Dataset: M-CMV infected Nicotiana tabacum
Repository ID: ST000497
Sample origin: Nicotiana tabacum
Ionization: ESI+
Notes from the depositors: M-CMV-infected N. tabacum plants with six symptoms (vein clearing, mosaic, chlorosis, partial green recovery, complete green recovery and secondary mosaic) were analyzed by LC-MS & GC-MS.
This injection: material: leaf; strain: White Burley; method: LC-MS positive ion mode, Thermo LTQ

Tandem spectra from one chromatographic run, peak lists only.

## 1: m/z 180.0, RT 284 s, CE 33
132.1   0.261; 133.0   0.887; 134.0   0.455; 135.1   0.069; 137.1   0.040; 147.0   0.085; 148.0   0.081; 151.0   0.113; 152.1   0.038; 161.0   0.122; 162.2   0.137; 163.0   1.000

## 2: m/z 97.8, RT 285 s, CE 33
54.8   0.021; 69.0   0.007; 70.9   0.007; 79.0   0.007; 97.9   1.000

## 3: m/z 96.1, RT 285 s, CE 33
94.8   0.419; 95.9   1.000

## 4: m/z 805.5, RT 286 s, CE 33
611.4   0.725; 643.3   1.000; 772.7   0.157; 773.5   0.910; 774.6   0.055

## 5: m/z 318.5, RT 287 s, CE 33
256.3   1.000; 257.4   0.170; 300.5   0.111

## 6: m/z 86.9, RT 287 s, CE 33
68.9   0.013; 86.9   1.000

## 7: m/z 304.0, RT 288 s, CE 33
199.1   0.182; 285.4   0.116; 286.8   1.000

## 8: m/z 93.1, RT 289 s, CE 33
60.9   0.535; 93.0   1.000

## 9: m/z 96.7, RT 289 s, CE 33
68.9   0.011; 96.9   1.000

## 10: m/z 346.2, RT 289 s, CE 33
173.0   0.101; 195.1   0.144; 213.0   1.000; 235.2   0.031; 275.2   0.551; 293.2   0.603; 311.0   0.382

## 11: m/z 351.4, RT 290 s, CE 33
235.1   0.289; 236.2   0.058; 253.1   0.137; 281.3   0.419; 282.2   0.042; 315.3   0.066; 333.3   1.000; 334.5   0.169

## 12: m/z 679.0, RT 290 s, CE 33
235.3   0.104; 333.3   0.191; 351.3   1.000; 385.4   0.438; 514.7   0.245; 515.6   0.233; 516.6   0.155; 517.5   0.105; 531.6   0.139; 643.5   0.130; 645.6   0.218; 646.6   0.106; 647.5   0.106; 659.4   0.118; 660.6   0.198; 661.7   0.228; 665.9   0.126; 667.1   0.113

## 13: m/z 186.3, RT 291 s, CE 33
56.9   0.723; 70.8   1.000; 85.0   0.815; 98.8   0.070; 110.0   0.060; 112.9   0.033; 139.1   0.032; 151.1   0.038; 152.9   0.047; 153.8   0.039; 157.2   0.043; 167.0   0.160; 168.1   0.108; 169.1   0.269

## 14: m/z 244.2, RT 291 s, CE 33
226.1   1.000

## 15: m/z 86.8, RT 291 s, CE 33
57.0   0.001; 59.0   0.001; 86.8   1.000

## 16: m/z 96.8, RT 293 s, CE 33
95.9   1.000; 97.0   0.756

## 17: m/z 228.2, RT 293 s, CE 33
95.0   0.030; 96.9   0.031; 109.1   0.036; 151.2   0.046; 158.8   0.041; 175.2   0.616; 193.1   1.000; 210.3   0.419; 211.2   0.790

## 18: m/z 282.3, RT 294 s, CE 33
250.3   1.000; 251.3   0.113

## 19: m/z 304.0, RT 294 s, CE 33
198.5   0.030; 199.2   0.173; 212.2   0.176; 285.4   0.137; 286.3   0.123; 286.9   1.000

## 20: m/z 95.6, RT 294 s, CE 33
94.9   0.437; 95.8   1.000

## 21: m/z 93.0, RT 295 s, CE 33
61.0   0.382; 93.0   1.000

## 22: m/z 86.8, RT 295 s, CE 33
69.0   0.010; 86.9   1.000

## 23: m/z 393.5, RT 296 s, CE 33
361.4   1.000; 362.4   0.217

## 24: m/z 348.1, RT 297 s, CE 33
173.0   0.061; 195.2   0.165; 213.0   1.000; 295.2   0.204; 313.1   0.123

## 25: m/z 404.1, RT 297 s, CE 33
387.1   1.000

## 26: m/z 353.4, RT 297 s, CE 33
235.3   0.414; 253.3   0.078; 317.4   0.118; 324.5   0.141; 325.3   0.576; 326.4   0.192; 335.3   1.000; 336.4   0.156

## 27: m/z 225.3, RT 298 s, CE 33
99.8   1.000; 100.9   0.051; 143.1   0.059; 207.1   0.052

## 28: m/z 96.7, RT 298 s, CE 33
68.0   0.001; 68.9   0.004; 96.8   1.000

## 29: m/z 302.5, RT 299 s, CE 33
87.9   0.034; 102.0   0.069; 105.8   0.094; 240.2   0.134; 245.2   0.058; 258.3   0.054; 267.2   0.036; 284.3   1.000; 285.4   0.236

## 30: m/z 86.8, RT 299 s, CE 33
57.1   0.001; 58.9   0.001; 68.8   0.013; 74.9   0.001; 86.8   1.000

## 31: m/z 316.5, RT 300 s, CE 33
106.0   0.803; 262.6   0.073; 280.5   0.413; 281.5   0.074; 298.3   1.000; 299.3   0.200

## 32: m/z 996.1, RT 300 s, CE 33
376.2   0.202; 489.2   0.238; 504.6   0.206; 588.3   0.394; 731.5   1.000; 732.5   0.260; 783.9   0.238; 792.7   0.182; 855.6   0.242; 877.7   0.154; 884.4   0.178; 885.3   0.216; 902.9   0.723; 903.7   0.177; 917.3   0.194; 918.2   0.913; 927.2   0.181; 955.6   0.424

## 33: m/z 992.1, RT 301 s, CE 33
357.2   0.062; 488.2   0.139; 602.4   0.073; 698.6   0.059; 715.5   1.000; 716.5   0.231; 784.7   0.130; 825.7   0.055; 853.7   0.080; 869.7   0.102; 902.9   0.539; 903.6   0.247; 910.9   0.110; 919.0   0.079; 919.8   0.074; 923.4   0.079; 932.5   0.092; 936.1   0.076

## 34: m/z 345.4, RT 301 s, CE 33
193.1   0.060; 245.3   0.087; 256.3   0.031; 271.2   0.037; 284.4   0.037; 298.5   0.036; 299.2   0.109; 302.4   0.057; 309.2   0.126; 310.5   0.032; 312.4   0.073; 313.3   0.053; 314.4   0.085; 326.5   0.213; 327.3   1.000; 328.3   0.182

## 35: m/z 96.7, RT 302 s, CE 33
95.9   1.000; 96.9   0.486

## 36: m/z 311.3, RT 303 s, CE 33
237.2   0.291; 255.1   0.488; 293.1   1.000

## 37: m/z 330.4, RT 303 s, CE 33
101.9   0.032; 105.9   0.060; 268.4   0.030; 276.2   0.077; 286.3   0.054; 294.2   0.420; 295.2   0.064; 312.5   1.000; 313.4   0.231

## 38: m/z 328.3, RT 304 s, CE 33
275.4   0.324; 293.1   1.000

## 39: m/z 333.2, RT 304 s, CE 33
263.2   0.852; 264.1   0.112; 277.3   0.091; 296.4   0.030; 299.3   0.030; 314.7   0.353; 315.3   1.000; 316.2   0.237

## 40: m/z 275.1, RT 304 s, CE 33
119.0   0.074; 133.0   0.091; 137.0   0.078; 144.9   0.216; 147.1   0.241; 157.0   0.057; 159.1   0.149; 161.1   0.071; 171.2   0.097; 173.1   0.176; 183.1   0.101; 197.1   0.076; 201.1   0.113; 213.2   0.055; 215.2   0.061; 217.1   0.106; 239.2   0.352; 257.2   1.000

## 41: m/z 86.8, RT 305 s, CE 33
68.9   0.009; 86.9   1.000

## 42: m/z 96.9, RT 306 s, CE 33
95.8   1.000; 96.9   0.565

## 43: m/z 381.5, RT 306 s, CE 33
309.3   0.119; 334.2   0.106; 335.2   1.000; 336.2   0.184

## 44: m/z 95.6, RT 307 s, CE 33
95.0   0.301; 95.9   1.000

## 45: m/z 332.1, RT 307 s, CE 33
148.9   0.124; 313.8   0.052; 315.0   1.000

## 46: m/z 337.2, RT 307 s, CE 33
215.4   0.140; 268.0   0.257; 268.9   0.250; 273.3   0.200; 277.1   0.374; 283.1   0.266; 286.9   0.214; 291.2   0.422; 301.3   0.151; 302.4   0.130; 303.4   0.177; 304.6   0.331; 305.4   0.448; 318.3   0.301; 319.3   1.000; 320.0   0.289; 322.2   0.250; 323.5   0.166

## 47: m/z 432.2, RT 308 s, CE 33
415.3   1.000

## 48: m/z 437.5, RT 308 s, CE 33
243.3   0.031; 259.2   0.043; 303.2   1.000; 304.2   0.141; 407.5   0.093; 418.6   0.035; 419.4   0.106

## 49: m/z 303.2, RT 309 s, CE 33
121.1   0.038; 161.1   0.061; 163.2   0.097; 175.2   0.049; 177.2   0.040; 179.0   0.042; 181.2   0.057; 201.1   0.038; 205.2   0.046; 225.4   0.037; 227.3   0.158; 229.3   0.059; 243.2   0.097; 245.3   0.109; 257.3   0.141; 261.3   0.037; 267.3   0.198; 285.3   1.000

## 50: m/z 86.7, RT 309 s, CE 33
68.9   0.004; 86.8   1.000

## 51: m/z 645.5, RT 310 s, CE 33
381.4   0.031; 483.4   1.000; 484.3   0.212

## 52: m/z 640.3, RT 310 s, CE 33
239.2   0.037; 253.0   0.067; 341.0   0.134; 355.1   0.075; 442.3   0.133; 443.0   1.000; 478.1   0.049

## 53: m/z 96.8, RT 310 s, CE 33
69.0   0.005; 96.9   1.000

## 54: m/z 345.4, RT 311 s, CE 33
219.1   0.043; 247.3   0.122; 271.2   0.039; 284.4   0.039; 297.9   0.032; 303.2   0.104; 309.1   0.098; 312.2   0.031; 313.2   0.099; 326.4   0.133; 327.2   1.000; 328.4   0.259

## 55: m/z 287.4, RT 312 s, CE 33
145.1   0.037; 159.1   0.041; 163.2   0.035; 173.1   0.039; 177.2   0.047; 185.1   0.040; 187.2   0.044; 199.2   0.090; 213.1   0.110; 217.1   0.037; 227.3   0.056; 229.3   0.099; 231.2   0.059; 241.2   0.042; 259.3   0.049; 268.6   0.115; 269.2   1.000; 270.4   0.059

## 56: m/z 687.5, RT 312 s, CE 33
381.3   0.057; 483.4   1.000; 484.4   0.200

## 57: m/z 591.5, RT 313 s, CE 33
324.7   0.063; 329.2   0.074; 405.4   0.062; 428.6   1.000; 429.5   0.592; 487.6   0.065; 505.0   0.145; 505.6   0.075; 522.9   0.119; 523.6   0.078; 530.3   0.203; 532.4   0.056; 541.5   0.065; 544.0   0.093; 545.6   0.273; 559.0   0.120; 570.1   0.104; 573.7   0.101

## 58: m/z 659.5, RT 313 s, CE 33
395.3   0.057; 497.5   1.000; 498.4   0.233

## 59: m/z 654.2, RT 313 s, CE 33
253.0   0.109; 354.4   0.043; 355.1   0.184; 456.5   0.260; 457.2   1.000; 492.3   0.043

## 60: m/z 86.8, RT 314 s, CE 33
69.0   0.002; 86.8   1.000

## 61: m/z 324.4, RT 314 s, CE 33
100.0   0.269; 112.9   0.078; 221.4   0.108; 235.2   0.046; 239.3   0.047; 244.3   0.072; 258.2   0.050; 259.3   0.061; 261.2   0.045; 262.2   0.068; 280.5   0.065; 286.4   0.087; 287.3   0.219; 288.3   0.208; 304.5   0.044; 305.5   0.380; 306.4   1.000; 307.5   0.088

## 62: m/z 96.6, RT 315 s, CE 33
95.8   1.000; 96.9   0.834

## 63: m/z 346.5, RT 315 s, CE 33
195.3   0.169; 210.3   0.220; 235.6   0.173; 261.1   0.197; 267.6   0.562; 273.3   0.108; 276.9   0.130; 283.2   0.337; 289.1   0.120; 291.0   0.112; 293.3   0.120; 297.1   0.102; 313.6   0.550; 315.1   0.250; 327.1   0.492; 328.2   0.871; 329.0   1.000; 329.6   0.210

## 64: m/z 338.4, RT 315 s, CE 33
135.2   0.044; 149.1   0.057; 163.1   0.050; 177.2   0.039; 184.2   0.042; 191.3   0.044; 198.1   0.043; 212.1   0.061; 226.3   0.069; 240.2   0.071; 254.3   0.078; 268.3   0.067; 282.4   0.064; 303.3   0.649; 304.4   0.074; 321.4   1.000; 322.4   0.100

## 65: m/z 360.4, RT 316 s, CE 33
163.0   0.125; 297.2   0.146; 311.2   0.031; 327.6   0.070; 328.5   0.036; 329.3   0.034; 341.4   0.151; 342.2   0.056; 342.9   1.000

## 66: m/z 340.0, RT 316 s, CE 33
135.1   0.045; 149.0   0.056; 163.2   0.050; 177.1   0.052; 184.1   0.062; 198.1   0.051; 212.4   0.050; 226.1   0.072; 240.2   0.082; 254.4   0.091; 268.4   0.056; 303.4   0.677; 304.4   0.416; 305.4   0.046; 312.4   0.059; 321.3   1.000; 322.3   0.635; 323.4   0.065

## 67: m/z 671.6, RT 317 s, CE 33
365.2   0.069; 421.3   0.033; 509.5   1.000; 510.5   0.260

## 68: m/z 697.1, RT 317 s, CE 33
205.1   0.713; 354.9   0.391; 358.3   0.323; 359.4   0.397; 456.8   1.000; 457.4   0.290; 492.2   0.318; 493.2   0.336; 560.0   0.318; 597.7   0.750; 598.6   0.372; 629.0   0.715; 650.3   0.312; 660.8   0.654; 663.4   0.583; 665.7   0.397; 678.6   0.316; 679.5   0.818

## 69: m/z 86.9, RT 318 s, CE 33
86.1   0.089; 86.9   1.000

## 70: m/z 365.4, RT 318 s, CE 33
243.2   1.000; 244.2   0.115; 319.2   0.049; 347.2   0.063

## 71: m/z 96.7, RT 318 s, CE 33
95.9   1.000; 97.0   0.285

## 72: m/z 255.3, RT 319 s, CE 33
130.1   1.000; 131.2   0.064; 156.0   0.129

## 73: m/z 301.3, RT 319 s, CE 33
170.9   0.051; 245.1   1.000; 246.2   0.118; 255.4   0.077; 283.2   0.054

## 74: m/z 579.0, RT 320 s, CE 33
301.3   1.000
